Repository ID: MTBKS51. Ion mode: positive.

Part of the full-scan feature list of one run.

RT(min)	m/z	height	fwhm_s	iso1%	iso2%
14.57	500.416	4.6e1	13	-	-
14.57	622.603	4.2e1	6	-	-
14.57	521.472	3.9e1	13	-	-
14.57	512.506	3.9e1	4	-	-
14.57	141.959	3.2e1	8	-	-
14.58	503.432	3.7e1	12	-	-
14.58	716.541	3.2e1	7	-	-
14.59	504.444	1.0e2	14	-	-
14.59	527.429	5.7e1	12	-	-
14.59	584.475	5.6e1	5	-	-
14.59	588.531	4.9e1	10	46	-
14.59	455.435	4.8e1	9	-	-
14.59	565.534	3.5e1	10	-	-
14.59	443.329	3.1e1	3	-	-
14.60	477.416	5.1e1	7	-	-
14.60	509.469	4.5e1	4	-	-
14.60	165.992	3.1e1	7	-	-
14.60	440.412	1.2e2	8	-	-
14.60	548.505	6.3e1	9	-	-
14.60	571.455	5.2e1	5	-	-
14.60	547.487	4.4e1	2	-	-
14.60	463.399	4.3e1	13	-	-
14.60	790.573	3.8e1	10	-	-
14.61	590.549	6.8e1	12	-	-
14.61	532.475	6.3e1	6	-	-
14.61	394.348	4.8e1	4	-	-
14.61	144.985	4.3e1	20	-	-
14.61	553.552	3.9e1	10	-	-
14.61	659.506	3.8e1	2	-	-
14.61	703.518	3.3e1	11	-	-
14.62	482.428	1.5e2	4	-	-
14.62	484.377	1.0e2	9	-	-
14.62	424.376	8.8e1	3	-	-
14.62	560.501	7.4e1	14	-	-
14.62	396.340	6.0e1	9	-	-
14.62	439.397	6.0e1	9	-	-
14.62	428.420	5.1e1	6	-	-
14.62	414.405	3.5e1	14	-	-
14.63	140.997	7.6e1	39	-	-
14.63	366.315	6.1e1	9	-	-
14.63	606.587	5.2e1	4	-	-
14.63	519.458	4.7e1	7	-	-
14.63	632.594	3.7e1	5	-	-
14.64	564.529	8.8e1	10	-	-
14.64	554.552	5.1e1	4	-	-
14.64	394.341	4.6e1	4	-	-
14.64	551.528	3.9e1	5	-	-
14.64	434.374	3.5e1	6	-	-
14.64	581.565	3.5e1	5	-	-
14.64	444.348	3.2e1	4	-	-
14.64	100.013	3.0e1	5	-	-
14.65	453.414	7.5e1	13	-	-
14.65	547.497	3.4e1	2	-	-
14.65	481.444	7.6e1	10	-	-
14.65	556.454	6.6e1	12	-	-
14.65	594.584	6.1e1	8	-	-
14.65	588.539	5.5e1	3	-	-
14.65	561.502	4.9e1	4	-	-
14.65	421.349	4.4e1	14	-	-
14.65	486.394	4.1e1	20	-	-
14.65	446.354	3.8e1	5	-	-
14.65	379.302	3.8e1	4	-	-
14.65	427.397	3.7e1	10	-	-
14.65	533.482	3.6e1	5	-	-
14.65	158.964	3.3e1	6	-	-
14.66	606.575	6.9e1	5	-	-
14.66	608.590	5.3e1	7	-	-
14.66	484.482	4.8e1	8	-	-
14.66	636.619	4.4e1	7	-	-
14.66	662.632	3.2e1	4	-	-
14.67	256.264	8.8e1	11	-	-
14.67	542.436	8.2e1	16	-	-
14.67	523.494	5.6e1	3	-	-
14.67	434.368	4.5e1	7	-	-
14.67	660.617	3.3e1	4	-	-
14.68	467.428	8.6e1	5	-	-
14.68	488.414	7.6e1	10	-	-
14.68	592.563	7.4e1	4	-	-
14.68	628.513	6.3e1	3	-	-
14.68	474.396	6.0e1	10	-	-
14.68	284.912	5.9e1	7	-	-
14.68	584.468	5.5e1	3	-	-
14.68	634.608	4.9e1	7	-	-
14.68	443.337	3.8e1	5	-	-
14.69	614.483	1.2e2	5	32	-
14.69	508.469	9.8e1	4	-	-
14.69	453.419	8.1e1	5	-	-
14.69	524.501	7.8e1	19	-	-
14.69	654.319	7.7e1	7	47	-
14.69	451.395	5.7e1	14	-	-
14.69	142.992	3.9e1	9	-	-
14.70	440.416	1.0e2	5	41	-
14.70	484.378	1.0e2	9	-	-
14.70	548.504	9.5e1	8	-	-
14.70	502.427	8.2e1	5	-	-
14.70	396.333	7.0e1	12	-	-
14.70	401.282	3.9e1	15	-	-
14.70	609.593	3.2e1	5	-	-
14.70	790.560	3.1e1	4	-	-
14.71	462.400	9.4e1	24	-	-
14.71	562.516	8.5e1	15	-	-
14.71	534.487	8.0e1	10	-	-
14.71	426.402	7.5e1	27	-	-
14.71	568.567	4.3e1	4	-	-
14.71	537.511	4.2e1	5	-	-
14.71	245.882	3.5e1	36	-	-
14.71	554.445	3.5e1	5	-	-
14.71	100.013	3.2e1	4	-	-
14.71	428.419	5.5e1	6	-	-
14.71	241.885	3.3e1	6	-	-
14.72	552.528	8.3e1	7	55	-
14.72	582.578	4.1e1	8	-	-
14.72	605.563	3.8e1	6	-	-
14.73	438.392	1.4e2	21	-	-
14.73	571.450	5.2e1	7	-	-
14.73	533.478	4.8e1	5	-	-
14.73	412.386	4.7e1	8	-	-
14.73	517.440	4.6e1	8	-	-
14.74	450.400	1.1e2	27	-	-
14.74	572.466	9.7e1	5	-	-
14.74	576.537	7.8e1	4	49	-
14.74	590.542	7.4e1	6	-	-
14.74	409.352	4.0e1	13	-	-
14.74	165.988	3.9e1	12	-	-
14.74	605.576	3.8e1	5	-	-
14.75	564.537	1.0e2	6	-	-
14.75	540.435	7.8e1	9	-	-
14.75	481.450	7.7e1	6	-	-
14.75	335.274	5.1e1	20	-	-
14.75	439.402	4.8e1	5	-	-
14.75	525.503	3.9e1	6	-	-
14.75	581.571	3.7e1	4	-	-
14.75	644.586	3.6e1	12	-	-
14.75	142.996	3.5e1	5	-	-
14.75	414.400	3.2e1	5	-	-
14.75	245.878	3.2e1	6	-	-
14.75	515.430	3.1e1	6	-	-
14.76	512.407	7.0e1	3	-	-
14.76	284.909	7.0e1	17	-	-
14.76	500.420	5.4e1	3	-	-
14.76	616.571	5.0e1	7	-	-
14.76	142.991	4.2e1	6	-	-
14.76	472.383	3.6e1	5	-	-
14.76	716.547	3.4e1	7	-	-
14.77	509.477	5.4e1	6	-	-
14.77	511.493	4.5e1	10	-	-
14.77	459.349	3.2e1	10	-	-
14.78	528.417	1.1e2	19	-	-
14.78	619.578	5.0e1	6	-	-
14.78	380.327	4.8e1	16	-	-
14.78	598.509	4.4e1	8	-	-
14.79	554.546	6.6e1	4	-	-
14.79	115.968	4.4e1	12	-	-
14.79	790.572	4.3e1	6	-	-
14.79	561.513	4.1e1	6	-	-
14.79	629.521	3.2e1	6	-	-
14.79	617.567	3.2e1	6	-	-
14.79	420.357	3.2e1	7	-	-
14.79	458.369	3.1e1	5	-	-
14.80	477.419	5.5e1	10	-	-
14.80	607.588	4.6e1	5	-	-
14.80	165.992	3.4e1	8	-	-
14.81	550.523	1.1e2	4	49	-
14.81	622.609	5.9e1	10	-	-
14.81	483.470	5.7e1	5	-	-
14.81	423.348	5.5e1	7	-	-
14.81	441.417	4.8e1	5	-	-
14.81	449.372	3.8e1	4	-	-
14.81	631.574	3.5e1	6	-	-
14.81	672.504	3.4e1	12	-	-
14.82	518.460	1.1e2	18	-	-
14.82	540.444	7.0e1	8	-	-
14.82	422.363	6.0e1	7	-	-
14.82	398.371	3.4e1	8	-	-
14.82	471.466	3.1e1	3	-	-
14.82	604.562	7.7e1	5	-	-
14.82	646.612	5.6e1	6	-	-
14.82	591.560	4.9e1	8	-	-
14.82	394.345	4.2e1	8	-	-
14.83	542.445	8.7e1	5	-	-
14.83	540.540	6.4e1	22	-	-
14.83	500.412	5.4e1	4	-	-
14.83	634.609	5.1e1	6	-	-
14.83	557.452	4.2e1	3	-	-
14.83	149.025	4.0e1	18	-	-
14.83	407.339	3.4e1	11	-	-
14.83	511.389	3.2e1	14	-	-
14.84	469.445	8.6e1	15	-	-
14.84	571.466	6.7e1	7	-	-
14.84	498.388	6.5e1	4	-	-
14.84	558.484	5.8e1	6	-	-
14.84	636.631	4.5e1	4	-	-
14.84	443.333	4.4e1	5	-	-
14.84	425.377	3.8e1	7	-	-
14.84	499.382	3.5e1	4	-	-
14.84	656.577	3.4e1	5	-	-
14.85	454.429	1.5e2	19	43	-
14.85	270.278	1.5e2	10	-	-
14.85	514.429	6.5e1	9	-	-
14.85	531.455	5.8e1	5	-	-
